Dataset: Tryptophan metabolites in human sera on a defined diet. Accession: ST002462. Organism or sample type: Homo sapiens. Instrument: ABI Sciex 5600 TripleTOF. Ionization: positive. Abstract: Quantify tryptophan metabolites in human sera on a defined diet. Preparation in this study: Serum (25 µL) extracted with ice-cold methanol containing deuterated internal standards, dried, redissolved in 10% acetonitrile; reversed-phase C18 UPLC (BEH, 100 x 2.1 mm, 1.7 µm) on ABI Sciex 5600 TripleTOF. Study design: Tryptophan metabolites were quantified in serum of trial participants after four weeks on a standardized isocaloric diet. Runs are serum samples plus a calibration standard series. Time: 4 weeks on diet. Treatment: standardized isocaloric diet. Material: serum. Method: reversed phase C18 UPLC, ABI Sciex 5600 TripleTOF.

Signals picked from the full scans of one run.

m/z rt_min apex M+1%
249.211 16.68 1.1e2 -
357.845 16.68 1.0e2 -
125.103 16.68 9.0e1 -
169.138 16.68 8.9e1 -
367.274 16.68 8.5e1 -
115.973 16.68 5.7e1 -
236.189 16.71 2.0e2 -
236.262 16.71 1.9e2 -
469.438 16.71 1.9e2 -
337.360 16.71 1.9e2 -
366.278 16.71 9.8e1 -
339.308 16.75 1.8e2 -
421.404 16.75 1.7e2 -
430.430 16.75 1.5e2 -
394.347 16.75 1.1e2 -
357.187 16.75 6.6e1 -
438.431 16.79 6.1e1 -
234.113 16.83 7.4e1 -
417.412 16.83 5.8e1 -
278.274 16.87 6.9e2 -
135.128 16.87 1.3e2 -
216.181 16.91 7.3e2 -
183.155 16.91 5.9e2 -
198.169 16.91 3.3e2 -
170.170 16.91 1.4e2 -
311.185 16.94 1.0e2 -
363.339 16.94 8.1e1 -
281.277 16.98 3.5e2 27
195.121 16.98 1.6e2 -
207.196 16.98 1.1e2 -
299.290 16.98 9.7e1 -
188.072 16.98 7.4e1 -
433.372 16.98 6.9e1 -
121.039 16.98 6.6e1 -
91.061 16.98 5.5e1 -
124.097 17.02 3.7e2 -
341.398 17.02 2.4e2 -
431.432 17.02 1.3e2 -
241.276 17.02 5.7e1 -
436.392 17.06 5.1e2 -
113.142 17.06 4.3e2 15
399.815 17.06 3.5e2 -
400.375 17.06 3.2e2 -
186.076 17.06 2.9e2 -
429.290 17.06 2.6e2 -
391.822 17.06 1.2e2 -
332.152 17.06 1.1e2 -
411.314 17.06 1.0e2 -
136.074 17.06 8.9e1 -
374.345 17.06 7.6e1 -
226.202 17.06 6.3e1 -
279.124 17.06 5.5e1 -
57.056 17.06 4.7e1 -
179.124 17.06 3.8e1 -
84.051 17.06 3.5e1 -
352.255 17.10 6.7e2 -
68.016 17.10 5.8e2 -
354.254 17.10 4.6e2 -
67.033 17.10 4.6e2 -
52.021 17.10 2.7e2 -
55.045 17.10 2.6e2 -
80.055 17.10 2.3e2 -
429.369 17.10 2.1e2 -
385.878 17.10 1.6e2 -
136.124 17.10 1.6e2 -
54.035 17.10 6.6e1 -
482.312 17.10 5.9e1 -
84.965 17.10 5.1e1 -
245.252 17.10 4.3e1 -
435.395 17.10 4.2e1 -
84.003 17.10 4.1e1 -
167.050 17.14 3.5e2 13
108.089 17.14 3.5e2 -
53.016 17.14 2.7e2 -
351.288 17.14 2.7e2 -
217.126 17.14 2.2e2 -
98.969 17.14 1.5e2 -
55.011 17.14 1.4e2 -
412.006 17.14 1.3e2 -
342.317 17.14 1.2e2 -
293.171 17.14 1.2e2 -
349.224 17.14 1.1e2 -
236.190 17.14 1.1e2 -
220.134 17.14 1.1e2 -
351.338 17.14 1.0e2 -
392.826 17.14 9.6e1 -
205.106 17.14 8.7e1 -
424.828 17.14 8.2e1 -
365.843 17.14 7.7e1 -
295.184 17.14 7.3e1 -
151.126 17.14 7.0e1 -
199.112 17.14 6.9e1 -
143.972 17.14 6.6e1 -
90.514 17.14 5.7e1 -
328.297 17.14 4.9e1 -
255.222 17.14 4.1e1 -
213.132 17.14 4.1e1 -
205.178 17.14 3.7e1 -
343.826 17.17 2.9e2 -
337.205 17.17 2.1e2 -
